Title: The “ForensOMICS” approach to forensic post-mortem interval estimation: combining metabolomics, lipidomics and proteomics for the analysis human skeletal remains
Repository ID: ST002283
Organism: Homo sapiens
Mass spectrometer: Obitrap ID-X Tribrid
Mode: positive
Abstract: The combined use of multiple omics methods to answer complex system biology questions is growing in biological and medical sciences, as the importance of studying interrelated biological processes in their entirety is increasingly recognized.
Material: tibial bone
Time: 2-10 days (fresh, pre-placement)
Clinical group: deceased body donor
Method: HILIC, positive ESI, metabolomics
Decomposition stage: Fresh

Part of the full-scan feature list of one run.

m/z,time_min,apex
324.1544,5.10,6.2e4
210.0843,5.10,6.0e4
644.4072,5.10,5.7e4
844.0827,5.10,5.7e4
172.1075,5.10,5.2e4
173.4606,5.12,9.8e4
475.2177,5.12,5.8e4
383.1920,5.12,5.1e4
295.0652,5.13,3.4e5
138.0423,5.13,2.8e5
175.0011,5.13,1.1e5
651.1187,5.13,7.8e4
597.0449,5.13,6.6e4
267.1441,5.13,6.4e4
273.0834,5.13,6.1e4
258.9520,5.13,5.7e4
363.1632,5.13,5.6e4
117.1381,5.13,5.3e4
114.0609,5.15,2.4e5
250.1038,5.15,1.2e5
173.4591,5.16,1.3e5
181.0090,5.16,1.1e5
137.0516,5.16,9.9e4
341.1812,5.16,9.5e4
272.0857,5.17,8.9e4
605.3031,5.17,5.3e4
325.1495,5.18,5.5e4
113.7212,5.18,5.2e4
455.2351,5.19,5.0e4
113.7230,5.19,1.2e5
114.4097,5.19,1.2e5
289.0460,5.19,1.2e5
235.9725,5.19,6.8e4
228.1214,5.19,5.2e4
249.1062,5.21,2.7e5
151.1435,5.21,1.0e5
114.0731,5.21,9.3e4
114.4115,5.21,7.4e4
293.1211,5.22,1.6e5
114.0512,5.22,1.4e5
174.1231,5.22,1.1e5
114.0813,5.22,1.0e5
114.0763,5.22,7.0e4
384.1986,5.23,8.6e4
578.7452,5.23,5.8e4
271.1392,5.24,1.9e5
173.4608,5.24,1.5e5
644.4571,5.24,5.0e4
204.1223,5.24,5.0e4
253.1285,5.25,6.5e4
349.1826,5.26,5.7e4
235.2008,5.27,1.2e5
160.1326,5.30,2.3e5
173.0915,5.31,1.8e5
226.0791,5.31,1.0e5
464.2983,5.31,7.9e4
612.4246,5.31,6.1e4
197.0914,5.31,5.6e4
623.9525,5.35,3.1e5
682.4956,5.35,2.8e5
704.5089,5.35,2.7e5
616.4568,5.35,2.5e5
748.5349,5.35,2.5e5
564.3572,5.35,2.4e5
214.1179,5.35,2.0e5
835.5839,5.35,1.9e5
690.4930,5.35,1.4e5
756.5318,5.35,1.4e5
567.3600,5.35,1.4e5
304.2989,5.35,1.3e5
879.6092,5.35,1.3e5
643.9059,5.35,1.3e5
857.5967,5.35,1.2e5
712.5063,5.35,1.2e5
687.9322,5.35,1.2e5
772.6125,5.35,1.2e5
705.0105,5.35,1.1e5
131.1619,5.35,1.1e5
721.5047,5.35,1.0e5
821.5677,5.35,1.0e5
728.5862,5.35,9.6e4
438.3780,5.35,9.2e4
993.7462,5.35,8.4e4
949.7199,5.35,8.0e4
552.4818,5.35,7.8e4
843.5804,5.35,7.7e4
612.7593,5.35,7.7e4
923.6351,5.35,6.9e4
508.4558,5.35,6.9e4
865.5950,5.35,6.7e4
332.3301,5.35,6.4e4
305.1561,5.35,6.4e4
468.3882,5.35,6.3e4
841.5206,5.35,6.1e4
597.7495,5.35,5.9e4
567.6946,5.35,5.8e4
553.0188,5.35,5.6e4
622.3941,5.35,5.2e4
887.6071,5.35,5.1e4
945.6484,5.35,5.0e4
554.3919,5.35,5.0e4
640.4025,5.35,5.0e4
397.1711,5.35,5.0e4
390.1743,5.35,5.0e4
733.5159,5.36,3.3e5
792.0595,5.36,3.0e5
638.4700,5.36,2.4e5
563.0671,5.36,2.0e5
778.0435,5.36,1.6e5
582.0353,5.36,1.4e5
483.3753,5.36,1.3e5
538.0097,5.36,1.2e5
814.5743,5.36,1.2e5
493.6493,5.36,1.2e5
876.6591,5.36,1.1e5
577.3651,5.36,1.0e5
508.6587,5.36,1.0e5
709.9454,5.36,9.9e4
482.4041,5.36,9.7e4
607.0931,5.36,9.5e4
753.9709,5.36,9.4e4
536.4018,5.36,9.4e4
682.9973,5.36,9.0e4
611.3862,5.36,8.7e4
467.3001,5.36,8.7e4
820.0099,5.36,7.8e4
394.3520,5.36,7.7e4
568.3989,5.36,7.6e4
479.3082,5.36,7.4e4
636.4445,5.36,7.4e4
599.8799,5.36,7.2e4
700.5553,5.36,6.5e4
171.0758,5.36,6.4e4
236.0998,5.36,6.2e4
616.9582,5.36,6.0e4
651.4540,5.36,5.9e4
286.1865,5.36,5.9e4
732.4589,5.36,5.6e4
483.1867,5.36,5.3e4
713.0071,5.36,5.2e4
614.4823,5.36,5.1e4
863.5347,5.36,5.0e4
315.1653,5.37,6.3e4
247.1433,5.39,1.6e5
337.1473,5.39,1.3e5
453.7842,5.39,7.0e4
298.1387,5.39,6.8e4
121.0643,5.40,8.2e4
201.1339,5.41,8.2e4
524.7074,5.43,9.7e4
611.0519,5.43,7.1e4
538.3437,5.43,5.6e4
578.4124,5.44,8.1e4
323.1316,5.45,8.9e4
104.4065,5.46,3.4e5
858.0998,5.46,1.7e5
146.9798,5.46,1.6e5
621.7695,5.46,9.9e4
364.1585,5.47,3.3e5
104.4084,5.47,2.7e5
577.7428,5.47,2.5e5
992.7425,5.47,2.3e5
103.8062,5.47,2.2e5
548.7264,5.47,1.8e5
297.2411,5.47,1.4e5
426.2343,5.47,1.4e5
207.2060,5.47,3.0e5
535.9000,5.47,2.7e5
599.3784,5.47,1.6e5
554.0573,5.47,1.3e5
492.8148,5.47,1.2e5
594.4432,5.49,3.4e5
548.3918,5.49,3.4e5
948.7169,5.49,2.8e5
770.5483,5.49,2.5e5
448.2153,5.49,2.3e5
342.1766,5.51,1.3e5
338.1425,5.51,8.6e4
325.1494,5.51,6.5e4
494.8106,5.52,3.1e5
471.7947,5.52,1.8e5
299.1340,5.52,7.3e4
596.7110,5.55,1.3e5
684.5603,5.55,1.1e5
419.3152,5.55,1.0e5
104.0963,5.55,7.8e4
514.3892,5.55,6.3e4
146.0806,5.56,1.1e5
563.7356,5.58,9.6e4
308.1207,5.58,5.4e4
182.0529,5.58,5.0e4
822.0699,5.59,1.6e5
580.4280,5.59,1.3e5
876.6589,5.59,1.2e5
727.0237,5.59,1.2e5
526.4299,5.59,1.1e5
788.6071,5.59,9.7e4
367.1972,5.59,9.7e4
552.4816,5.59,9.4e4
596.3767,5.59,9.2e4
